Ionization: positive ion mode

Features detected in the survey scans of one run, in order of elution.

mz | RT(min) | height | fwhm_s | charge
451.390 | 15.79 | 8.2e1 | 24 | -
605.576 | 15.79 | 8.0e1 | 10 | -
540.437 | 15.79 | 7.3e1 | 21 | -
396.224 | 15.79 | 6.4e1 | 5 | -
488.405 | 15.79 | 5.5e1 | 3 | -
524.401 | 15.79 | 3.8e1 | 5 | -
540.539 | 15.80 | 1.3e2 | 5 | -
523.496 | 15.80 | 1.2e2 | 52 | -
533.481 | 15.80 | 9.8e1 | 4 | -
452.408 | 15.80 | 9.3e1 | 7 | -
599.505 | 15.80 | 8.5e1 | 10 | -
596.610 | 15.80 | 8.0e1 | 10 | -
481.439 | 15.80 | 7.8e1 | 4 | -
473.365 | 15.80 | 7.3e1 | 8 | -
582.479 | 15.80 | 5.6e1 | 5 | -
474.384 | 15.80 | 5.3e1 | 6 | -
446.347 | 15.80 | 5.1e1 | 5 | -
409.352 | 15.80 | 4.9e1 | 3 | -
542.567 | 15.80 | 4.8e1 | 8 | -
678.261 | 15.80 | 4.3e1 | 9 | -
686.201 | 15.80 | 4.3e1 | 9 | -
485.489 | 15.80 | 3.7e1 | 4 | -
602.557 | 15.81 | 1.2e2 | 20 | 1
549.509 | 15.81 | 1.2e2 | 4 | -
452.402 | 15.81 | 1.1e2 | 9 | -
608.595 | 15.81 | 1.1e2 | 4 | -
618.592 | 15.81 | 1.1e2 | 16 | -
530.464 | 15.81 | 1.0e2 | 9 | -
593.572 | 15.81 | 9.4e1 | 7 | -
516.443 | 15.81 | 8.0e1 | 5 | -
459.350 | 15.81 | 7.9e1 | 5 | -
380.330 | 15.81 | 7.9e1 | 16 | -
640.583 | 15.81 | 7.4e1 | 6 | -
654.609 | 15.81 | 6.2e1 | 3 | -
790.588 | 15.81 | 5.8e1 | 7 | -
397.333 | 15.81 | 5.6e1 | 7 | -
407.333 | 15.81 | 5.3e1 | 7 | -
341.282 | 15.81 | 4.5e1 | 15 | -
747.567 | 15.81 | 4.3e1 | 5 | -
499.510 | 15.81 | 4.2e1 | 3 | -
622.617 | 15.82 | 1.2e2 | 14 | -
504.442 | 15.82 | 9.4e1 | 7 | -
568.472 | 15.82 | 7.5e1 | 8 | -
660.628 | 15.82 | 7.3e1 | 4 | -
619.583 | 15.82 | 6.7e1 | 6 | -
688.652 | 15.82 | 5.6e1 | 4 | -
676.652 | 15.82 | 5.3e1 | 4 | -
525.410 | 15.82 | 5.1e1 | 12 | -
678.682 | 15.82 | 5.0e1 | 7 | -
375.271 | 15.82 | 3.9e1 | 10 | -
610.618 | 15.82 | 1.1e2 | 16 | -
512.516 | 15.82 | 1.0e2 | 9 | -
601.520 | 15.82 | 1.0e2 | 6 | -
396.338 | 15.82 | 1.0e2 | 5 | -
575.532 | 15.82 | 9.5e1 | 4 | -
517.438 | 15.82 | 9.1e1 | 10 | -
543.445 | 15.82 | 8.7e1 | 7 | -
511.500 | 15.82 | 8.4e1 | 3 | -
435.366 | 15.82 | 8.0e1 | 31 | -
616.471 | 15.82 | 7.7e1 | 6 | -
322.298 | 15.82 | 4.1e1 | 5 | -
556.451 | 15.83 | 1.3e2 | 16 | -
545.470 | 15.83 | 9.4e1 | 8 | -
626.551 | 15.83 | 9.0e1 | 6 | -
650.646 | 15.83 | 7.1e1 | 5 | -
515.421 | 15.83 | 7.1e1 | 9 | -
638.648 | 15.83 | 7.0e1 | 6 | -
672.523 | 15.83 | 5.7e1 | 7 | -
667.577 | 15.83 | 4.2e1 | 5 | -
406.339 | 15.83 | 3.8e1 | 6 | -
531.436 | 15.84 | 1.1e2 | 3 | -
424.365 | 15.84 | 1.0e2 | 23 | -
636.635 | 15.84 | 9.7e1 | 15 | -
379.307 | 15.84 | 9.3e1 | 9 | -
624.624 | 15.84 | 8.2e1 | 3 | -
467.425 | 15.84 | 6.4e1 | 2 | -
660.507 | 15.84 | 5.8e1 | 4 | -
633.606 | 15.84 | 5.6e1 | 7 | -
674.499 | 15.84 | 4.8e1 | 6 | -
354.194 | 15.84 | 4.1e1 | 7 | -
486.499 | 15.84 | 4.0e1 | 6 | -
526.532 | 15.85 | 1.2e2 | 25 | -
525.515 | 15.85 | 1.1e2 | 24 | -
335.278 | 15.85 | 1.1e2 | 27 | -
702.541 | 15.85 | 9.9e1 | 39 | -
533.473 | 15.85 | 9.7e1 | 9 | -
464.411 | 15.85 | 8.5e1 | 18 | -
516.434 | 15.85 | 8.4e1 | 7 | -
490.423 | 15.85 | 8.3e1 | 14 | -
421.348 | 15.85 | 8.3e1 | 33 | -
380.324 | 15.85 | 7.8e1 | 5 | -
476.407 | 15.85 | 7.6e1 | 10 | -
429.316 | 15.85 | 6.7e1 | 26 | -
367.312 | 15.85 | 5.0e1 | 12 | -
282.279 | 15.85 | 4.0e1 | 14 | -
730.568 | 15.85 | 3.9e1 | 5 | -
586.526 | 15.86 | 1.0e2 | 4 | -
634.621 | 15.86 | 1.0e2 | 22 | -
561.512 | 15.86 | 9.9e1 | 4 | -
553.549 | 15.86 | 9.6e1 | 31 | -
